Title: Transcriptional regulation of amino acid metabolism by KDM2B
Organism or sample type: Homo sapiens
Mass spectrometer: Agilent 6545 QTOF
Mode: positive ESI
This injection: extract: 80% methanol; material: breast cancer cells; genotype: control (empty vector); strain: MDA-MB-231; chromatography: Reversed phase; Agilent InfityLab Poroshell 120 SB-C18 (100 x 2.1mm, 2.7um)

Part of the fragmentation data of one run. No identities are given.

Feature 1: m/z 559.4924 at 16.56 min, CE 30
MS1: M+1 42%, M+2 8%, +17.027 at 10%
```
106.999/2
122.993/5
138.987/10
141.004/4
153.003/1
154.983/2
156.998/15
171.014/2
172.993/2
179.056/2
181.071/11
193.071/1
197.065/7
219.122/1
235.118/2
237.135/9
253.130/3
359.276/3
375.274/7
376.276/1
377.289/100
378.292/15
391.306/6
393.287/4
415.344/5
431.334/4
433.357/76
434.360/13
447.371/2
449.350/3
471.405/1
489.418/12
490.417/2
545.481/1
```

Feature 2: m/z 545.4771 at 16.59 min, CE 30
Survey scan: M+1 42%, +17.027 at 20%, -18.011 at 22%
```
57.071/2
106.999/3
122.993/5
138.987/10
141.004/4
154.983/2
156.998/16
171.014/2
172.993/2
179.056/3
181.071/11
193.071/2
195.050/2
197.065/7
199.045/2
235.118/2
237.135/7
253.129/3
345.265/1
359.276/3
363.277/10
375.274/7
377.289/100
378.292/12
391.306/6
393.289/5
415.345/5
419.333/3
431.335/3
433.357/70
434.360/12
449.348/3
471.405/2
489.418/10
490.415/2
545.481/2
```

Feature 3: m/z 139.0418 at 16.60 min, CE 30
```
55.974/7
70.943/11
95.017/20
109.032/37
111.969/13
125.026/100
```

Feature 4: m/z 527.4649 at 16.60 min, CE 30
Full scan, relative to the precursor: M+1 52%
```
100.112/3
122.993/5
125.009/2
138.988/14
141.004/12
154.983/3
156.999/56
157.998/2
171.013/7
172.993/9
179.056/4
181.070/13
190.983/9
193.070/4
195.050/2
197.067/10
206.977/7
208.994/5
213.061/2
224.987/3
237.134/6
247.046/6
253.130/2
375.274/11
377.289/100
378.292/12
391.306/8
393.287/5
395.241/3
399.205/4
431.336/2
433.357/30
434.359/4
443.261/3
470.429/2
481.314/2
```

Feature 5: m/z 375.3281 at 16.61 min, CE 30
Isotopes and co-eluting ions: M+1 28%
```
57.071/1
71.086/2
77.006/2
79.022/2
91.021/4
95.017/6
107.016/1
109.032/100
110.031/2
111.011/1
123.048/3
125.026/20
127.042/1
131.052/2
133.068/9
139.043/1
145.068/1
147.084/9
151.078/2
161.098/3
163.079/2
165.095/2
177.095/2
279.250/2
311.278/1
329.286/7
330.291/1
361.314/7
362.320/1
```

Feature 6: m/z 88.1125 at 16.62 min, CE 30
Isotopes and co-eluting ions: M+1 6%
```
55.055/7
56.050/3
60.082/6
70.066/100
72.999/5
```

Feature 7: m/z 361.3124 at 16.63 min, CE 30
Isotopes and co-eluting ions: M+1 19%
```
57.071/2
61.011/1
71.086/2
77.006/5
79.022/1
85.102/1
91.021/7
93.001/2
95.017/14
107.017/2
109.032/100
110.030/2
111.011/8
115.058/2
119.052/3
123.048/3
125.026/19
129.073/1
131.052/2
133.068/14
137.063/1
145.068/2
147.084/13
151.078/3
161.098/4
163.079/3
165.095/3
177.095/2
279.250/3
297.263/1
311.278/1
315.270/2
329.286/8
330.292/1
347.301/2
361.314/7
```

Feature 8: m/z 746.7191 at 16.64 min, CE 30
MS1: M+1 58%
```
55.055/3
57.071/4
61.011/2
62.991/100
63.990/2
69.071/2
71.086/3
77.006/57
78.986/15
81.001/41
91.021/7
95.017/78
96.996/41
99.026/13
101.042/36
109.032/24
111.011/7
115.058/3
117.036/9
119.053/11
123.048/4
129.073/2
133.067/7
135.048/4
137.063/15
147.084/3
149.063/3
151.078/4
157.104/6
175.116/62
176.118/3
371.334/30
372.341/3
674.665/21
675.665/6
692.670/5
```

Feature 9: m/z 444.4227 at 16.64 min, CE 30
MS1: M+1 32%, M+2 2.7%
```
55.055/3
57.071/5
61.011/2
62.991/100
63.990/2
71.086/3
77.006/64
78.986/36
81.001/12
91.021/10
93.001/3
95.017/18
96.996/23
99.026/7
101.042/35
109.033/5
111.011/5
115.058/5
117.036/15
119.053/11
129.073/3
133.067/7
135.048/10
137.063/13
141.072/2
147.084/3
151.079/2
157.104/12
169.104/2
175.116/54
176.118/3
187.115/3
189.129/2
353.326/9
371.335/47
372.336/7
```

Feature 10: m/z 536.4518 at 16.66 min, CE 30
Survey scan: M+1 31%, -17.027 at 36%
```
57.071/11
71.086/4
83.086/4
85.102/4
109.101/5
111.118/3
153.004/7
156.999/7
169.000/8
171.014/100
172.995/5
174.973/3
185.031/8
187.008/42
201.025/3
203.005/3
209.066/5
212.077/4
213.062/4
225.061/6
227.076/74
228.079/4
243.073/23
283.142/3
299.061/5
367.276/4
396.264/3
405.288/3
410.302/3
423.294/76
424.296/10
437.311/3
479.359/4
504.430/5
518.472/29
519.479/5
```

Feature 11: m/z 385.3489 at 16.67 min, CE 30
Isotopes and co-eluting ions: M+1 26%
```
57.071/5
62.991/100
71.086/6
77.006/79
78.986/19
81.001/12
85.102/3
91.021/12
93.001/10
95.017/64
96.996/11
97.102/3
99.026/8
101.042/40
109.032/15
111.011/34
115.058/8
117.036/9
119.053/17
129.073/7
131.052/4
133.067/31
137.063/5
145.068/5
147.084/23
151.078/7
161.098/8
163.079/9
165.095/5
279.250/4
297.258/4
315.270/6
329.286/6
353.326/4
371.335/40
372.334/6
```

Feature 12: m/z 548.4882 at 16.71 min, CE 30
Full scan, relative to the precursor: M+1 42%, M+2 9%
```
57.071/5
92.983/2
107.049/2
108.978/2
124.973/2
140.966/2
149.060/2
156.962/2
165.041/2
179.056/1
181.034/4
183.051/2
195.050/3
199.045/8
221.102/3
237.097/3
255.108/4
345.266/8
361.261/7
363.277/100
364.277/13
377.291/7
378.293/2
379.268/12
380.275/2
381.290/1
393.288/1
395.300/2
401.324/6
417.318/5
418.324/1
419.340/57
420.344/8
433.364/3
435.329/7
475.401/6
```

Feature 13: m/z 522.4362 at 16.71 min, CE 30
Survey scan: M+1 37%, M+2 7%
```
57.071/5
71.086/7
75.027/4
85.102/4
99.063/3
110.027/5
117.074/6
124.973/2
138.988/22
154.983/24
156.999/100
157.999/5
171.014/7
172.993/58
173.992/3
187.009/4
195.050/10
198.061/8
211.046/7
213.062/81
214.062/4
227.076/3
229.056/18
283.282/2
301.290/5
315.307/3
357.353/6
376.270/2
391.269/9
394.281/8
407.261/3
409.280/64
410.279/10
423.294/3
450.346/2
490.407/11
```

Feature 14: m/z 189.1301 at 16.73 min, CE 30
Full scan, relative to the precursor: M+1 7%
```
57.071/8
62.990/56
63.990/3
72.045/2
73.066/3
77.006/47
78.006/1
78.985/6
81.001/16
83.086/1
84.961/2
90.018/1
91.021/10
93.001/1
95.017/97
96.996/12
100.112/13
101.042/10
109.032/38
111.011/8
119.052/6
123.047/2
124.926/6
125.962/1
133.068/3
137.063/22
142.937/4
144.102/3
145.954/2
151.079/32
152.107/2
155.071/2
157.104/3
170.118/2
175.116/100
176.116/6
```

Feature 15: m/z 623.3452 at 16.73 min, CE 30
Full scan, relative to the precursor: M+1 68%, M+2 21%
```
57.071/9
71.086/8
73.066/11
214.911/7
244.924/8
252.965/11
254.981/18
258.903/8
270.976/32
280.958/18
284.990/7
288.987/6
296.953/33
298.973/9
311.044/20
329.054/8
337.019/9
431.172/12
433.186/10
449.188/100
450.183/19
459.165/15
463.195/7
465.178/7
467.194/33
475.168/15
479.199/7
481.207/13
489.254/7
505.248/37
506.251/6
515.228/31
516.227/6
517.252/7
523.251/6
533.245/9
```

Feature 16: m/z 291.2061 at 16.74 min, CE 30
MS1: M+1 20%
```
57.071/3
67.055/1
69.071/2
71.086/2
81.071/2
83.086/2
85.102/1
89.061/1
95.086/3
97.102/1
100.113/1
109.032/3
111.081/1
121.029/2
122.082/1
123.080/1
127.076/1
133.101/1
135.118/1
169.087/3
179.070/1
203.107/1
219.175/100
220.178/6
221.102/1
242.248/3
249.185/2
```

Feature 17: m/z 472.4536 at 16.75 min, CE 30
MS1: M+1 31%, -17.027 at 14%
```
57.071/29
58.066/9
61.061/5
62.061/100
62.991/16
71.086/8
77.006/16
78.986/7
95.017/6
100.113/6
109.032/6
122.994/7
137.063/9
138.989/8
141.003/7
158.937/6
163.060/7
175.114/7
177.131/15
202.163/5
219.175/8
263.864/6
299.272/9
317.287/6
325.366/6
439.453/7
453.434/16
454.434/11
472.453/30
```

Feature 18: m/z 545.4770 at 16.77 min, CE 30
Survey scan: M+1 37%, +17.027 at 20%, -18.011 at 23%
```
106.999/2
122.993/5
138.989/11
141.004/4
154.984/2
156.998/16
171.014/2
172.993/2
179.056/3
181.071/9
193.071/2
195.050/2
197.065/7
235.118/2
237.135/7
253.129/3
345.265/1
359.276/3
363.276/10
375.274/7
377.289/100
378.292/12
379.269/1
391.306/5
393.287/5
415.344/5
419.332/3
431.335/4
433.357/73
434.359/11
447.372/2
449.351/3
471.406/1
489.418/10
490.415/2
545.482/2
```

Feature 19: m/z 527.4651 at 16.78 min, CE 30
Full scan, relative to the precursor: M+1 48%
```
100.112/3
122.993/6
138.988/16
141.004/12
154.983/3
156.999/58
157.998/2
168.924/3
171.014/7
172.993/9
179.056/3
181.070/14
190.983/15
193.070/4
197.065/11
206.977/10
208.994/6
213.061/2
224.987/4
237.134/6
247.046/9
253.129/2
375.274/11
377.289/100
378.292/15
391.306/8
393.288/5
395.242/3
399.205/5
425.256/3
433.357/28
434.359/4
443.261/3
451.311/2
481.316/3
499.322/2
```

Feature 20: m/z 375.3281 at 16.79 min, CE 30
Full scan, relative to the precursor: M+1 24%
```
57.071/1
71.086/2
77.006/2
79.022/2
91.021/4
95.017/6
107.017/1
109.032/100
110.030/2
111.011/1
123.048/3
125.026/20
131.052/1
133.068/9
139.043/1
145.068/1
147.084/9
151.078/2
161.099/3
163.079/1
165.095/2
177.095/2
279.251/2
311.278/1
329.286/7
361.315/6
```

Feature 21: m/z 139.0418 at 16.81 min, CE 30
```
55.960/8
70.943/12
71.911/9
74.001/8
89.885/8
95.016/25
109.032/34
111.969/18
121.041/11
125.026/100
```

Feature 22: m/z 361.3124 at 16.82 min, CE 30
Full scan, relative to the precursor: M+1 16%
```
57.071/1
61.011/1
71.086/2
77.006/5
79.022/1
91.021/8
93.001/1
95.017/14
107.016/2
109.032/100
110.030/2
111.011/8
115.058/2
119.052/3
123.048/3
125.026/20
129.073/1
131.052/2
133.068/15
137.063/1
145.068/3
147.084/13
151.078/3
161.099/5
163.079/3
165.095/3
177.095/2
179.110/1
279.251/3
297.259/2
311.278/2
315.270/2
329.286/9
330.291/1
347.295/1
361.314/7
```

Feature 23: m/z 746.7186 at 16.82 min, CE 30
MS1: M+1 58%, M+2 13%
```
57.071/4
58.996/2
61.011/2
62.991/100
71.086/3
77.006/49
78.986/14
81.001/41
91.021/7
95.017/71
96.996/38
99.027/12
101.042/34
109.032/27
111.011/9
115.058/2
117.037/8
119.053/12
123.048/3
133.068/7
135.048/4
137.063/16
147.084/4
149.062/3
151.078/4
157.104/6
175.116/58
176.116/3
187.115/3
353.321/3
371.335/31
372.335/4
674.671/17
675.669/4
692.677/5
746.724/6
```

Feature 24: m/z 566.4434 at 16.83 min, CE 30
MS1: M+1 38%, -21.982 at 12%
```
57.071/35
71.086/17
77.006/4
85.102/15
95.017/6
97.102/5
117.074/6
120.996/21
133.068/8
165.040/6
182.995/6
184.973/4
197.031/5
197.994/19
198.989/100
212.009/7
213.006/35
214.986/12
217.000/10
221.046/6
223.026/6
227.021/4
236.048/4
237.041/21
239.058/12
241.036/5
255.054/10
295.121/5
299.276/11
300.281/10
317.286/15
318.292/13
319.285/4
380.274/6
417.321/9
475.346/5
```

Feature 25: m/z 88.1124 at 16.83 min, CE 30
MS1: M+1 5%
```
55.055/9
60.082/5
70.066/100
72.999/5
```

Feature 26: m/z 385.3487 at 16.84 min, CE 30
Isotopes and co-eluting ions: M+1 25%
```
57.071/5
62.991/100
71.086/6
75.027/3
77.006/85
78.986/18
81.001/12
85.102/4
91.021/13
93.001/12
95.017/67
96.996/11
99.026/8
101.042/42
109.032/16
111.011/37
115.058/9
117.036/9
119.053/17
129.073/7
131.052/4
133.068/31
135.047/4
137.063/6
145.068/6
147.084/24
151.078/8
161.099/7
163.079/9
165.095/5
279.250/3
297.258/4
315.271/4
329.286/6
371.335/39
372.335/6
```

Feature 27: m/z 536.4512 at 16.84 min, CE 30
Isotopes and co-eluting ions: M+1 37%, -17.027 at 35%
```
57.071/11
69.071/3
71.086/6
83.086/3
85.102/4
102.129/3
109.101/3
133.101/3
153.004/9
156.999/7
164.143/4
168.997/6
171.013/100
172.015/5
172.993/5
174.973/4
185.031/4
187.009/40
209.066/7
213.062/4
225.061/6
227.076/74
228.079/3
243.073/20
283.142/3
367.276/3
405.288/5
408.300/3
409.303/5
423.294/73
424.296/9
478.404/3
479.359/3
504.430/4
518.472/34
519.479/3
```

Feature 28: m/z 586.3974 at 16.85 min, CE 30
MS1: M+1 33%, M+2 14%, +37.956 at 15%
```
57.071/18
71.086/6
85.102/5
89.061/4
95.086/3
117.074/3
133.087/3
156.997/6
165.041/3
181.070/5
195.050/3
197.065/4
199.045/12
218.944/13
221.102/6
232.959/6
234.941/14
236.955/25
237.134/5
248.954/3
250.970/10
252.950/27
255.108/13
256.996/5
266.965/3
277.020/3
347.283/3
361.256/4
377.290/7
378.292/3
417.321/5
418.252/21
473.384/8
474.313/100
475.313/11
530.374/18
```

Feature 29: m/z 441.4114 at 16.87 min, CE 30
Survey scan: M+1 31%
```
55.055/8
57.071/7
61.011/3
62.991/100
63.990/2
71.086/3
75.027/2
77.006/71
78.986/17
81.001/11
85.102/2
91.021/16
93.001/14
95.017/36
96.996/7
99.026/9
101.042/38
109.032/34
111.011/32
115.057/6
117.037/9
119.053/8
121.032/3
125.026/4
129.073/3
131.052/9
133.067/10
137.063/6
147.084/7
149.063/6
151.078/9
157.104/12
165.095/3
175.116/26
353.325/4
371.334/12
```

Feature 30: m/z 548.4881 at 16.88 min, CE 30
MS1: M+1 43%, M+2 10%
```
57.071/6
71.086/1
92.983/2
107.050/3
108.977/2
124.973/3
138.989/1
140.966/2
149.060/3
165.039/3
177.040/2
181.034/5
183.051/2
195.050/3
199.046/8
221.102/2
237.096/3
255.109/4
345.266/11
361.262/9
363.276/100
364.277/13
377.290/6
378.293/2
379.268/13
380.275/2
401.324/8
417.318/6
419.340/59
420.335/8
433.359/3
434.360/1
435.337/6
436.341/2
457.388/2
475.401/7
```

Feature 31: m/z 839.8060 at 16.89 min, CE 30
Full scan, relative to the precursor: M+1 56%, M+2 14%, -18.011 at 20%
```
62.990/99
69.071/6
70.049/10
71.086/22
75.027/9
77.006/55
78.985/28
81.001/41
85.102/18
91.021/8
93.038/8
95.016/74
96.996/81
97.102/5
99.027/10
101.042/32
103.058/4
109.032/27
111.011/19
117.074/15
119.052/13
131.090/11
133.068/17
135.048/13
137.063/28
151.079/8
157.104/7
175.114/90
187.115/6
283.282/10
301.290/26
315.307/11
353.327/8
357.355/35
371.335/100
372.334/15
```

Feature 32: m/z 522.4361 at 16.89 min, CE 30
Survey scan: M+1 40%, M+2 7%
```
57.071/5
61.012/2
71.086/4
75.027/3
85.102/3
99.063/4
110.027/2
113.080/2
117.074/3
138.988/24
154.983/31
156.999/100
157.999/4
168.998/3
171.014/6
172.993/55
173.994/3
187.009/5
195.050/10
198.061/7
211.046/9
213.061/84
214.062/5
229.056/18
283.282/2
301.295/5
357.354/6
376.270/2
391.269/4
394.281/5
407.261/4
409.280/71
410.287/8
423.294/4
450.346/3
490.409/8
```

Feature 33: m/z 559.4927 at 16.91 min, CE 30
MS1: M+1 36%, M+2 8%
```
106.999/3
122.993/6
138.988/11
141.004/4
154.983/2
156.997/13
163.059/1
171.014/1
172.993/2
179.056/3
181.070/10
190.983/1
193.070/1
197.065/7
219.122/1
235.117/2
237.134/8
247.046/1
253.129/3
359.277/4
375.273/7
377.289/100
378.292/13
391.305/6
393.287/5
415.345/6
431.334/4
433.357/77
434.359/11
447.370/1
449.350/2
471.406/2
489.418/11
490.416/2
545.482/1
```

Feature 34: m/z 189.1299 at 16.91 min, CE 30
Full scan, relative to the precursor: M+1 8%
```
55.055/1
57.071/9
62.990/64
63.990/2
73.066/2
77.006/50
78.006/1
78.985/7
81.001/15
83.086/1
84.961/2
90.018/1
91.021/8
95.017/83
96.016/3
96.996/8
99.027/1
100.113/9
101.042/8
109.032/34
111.011/8
119.053/7
123.047/2
124.927/4
133.068/4
137.063/23
142.937/3
144.102/3
151.078/34
152.109/1
153.092/2
157.104/4
175.116/100
176.117/6
```

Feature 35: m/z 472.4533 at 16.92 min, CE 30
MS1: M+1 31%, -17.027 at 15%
```
57.071/20
58.066/12
62.061/100
62.990/8
71.049/20
77.006/11
109.032/9
118.959/7
133.068/7
138.987/7
175.114/10
177.129/12
209.975/8
383.809/9
436.748/7
453.425/13
454.434/15
```

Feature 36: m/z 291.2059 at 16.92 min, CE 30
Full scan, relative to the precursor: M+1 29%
```
57.071/3
58.066/2
71.086/1
81.071/2
85.102/1
95.086/2
97.065/1
109.032/4
121.029/2
122.080/1
123.117/2
151.112/1
163.149/1
169.085/3
195.050/1
197.060/1
219.175/100
220.179/6
221.102/1
242.248/3
249.185/2
281.952/1
```

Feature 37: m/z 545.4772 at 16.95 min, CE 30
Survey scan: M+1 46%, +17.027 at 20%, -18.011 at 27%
```
106.999/3
122.992/5
138.987/11
141.003/5
154.982/2
156.998/15
171.014/1
172.993/2
179.056/3
181.071/10
195.050/2
197.065/8
199.045/2
235.118/2
237.135/7
253.130/3
345.264/1
359.278/4
363.276/10
364.277/1
375.274/7
377.289/100
378.292/11
391.305/5
393.287/6
415.344/5
419.332/2
431.334/4
433.357/71
434.360/10
447.372/2
449.350/3
471.404/2
489.418/10
490.420/2
545.477/2
```

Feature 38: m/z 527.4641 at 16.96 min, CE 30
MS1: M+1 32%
```
106.999/2
122.993/5
125.009/2
138.988/15
141.004/12
154.983/4
156.999/59
157.998/2
171.013/8
172.992/9
179.056/3
181.070/13
190.983/11
193.070/3
195.050/2
197.067/10
206.977/8
208.994/5
213.061/2
224.987/3
237.134/5
247.046/6
253.129/3
375.274/11
377.289/100
378.292/11
391.305/8
393.287/5
395.240/2
399.205/4
425.256/2
433.356/29
434.359/4
443.268/3
470.427/2
481.315/3
```

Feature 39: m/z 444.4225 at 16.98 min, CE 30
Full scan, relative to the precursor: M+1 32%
```
55.055/2
57.071/5
61.011/2
62.990/100
63.990/3
64.987/2
71.086/4
77.006/64
78.985/41
81.001/11
91.021/10
93.001/3
95.016/18
96.996/19
97.102/2
99.027/7
101.042/35
109.032/7
111.011/5
115.058/6
117.037/17
119.052/12
129.073/3
133.067/6
135.048/9
137.063/12
147.084/2
151.079/4
157.104/14
169.104/2
175.114/50
176.116/3
315.270/2
353.320/9
371.335/48
372.336/7
```

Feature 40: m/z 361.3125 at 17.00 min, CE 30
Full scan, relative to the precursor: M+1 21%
```
57.071/2
61.011/1
71.086/3
77.006/6
79.022/2
85.102/2
91.021/9
93.001/2
95.017/13
97.102/1
107.017/2
109.032/100
110.030/2
111.011/8
115.058/2
119.052/3
123.048/3
125.026/19
129.073/1
131.053/2
133.068/15
137.063/1
145.068/2
147.084/13
151.079/3
161.099/4
163.079/4
165.095/3
177.093/2
279.251/3
297.259/1
311.279/2
315.270/2
329.286/9
347.300/1
361.315/7
```
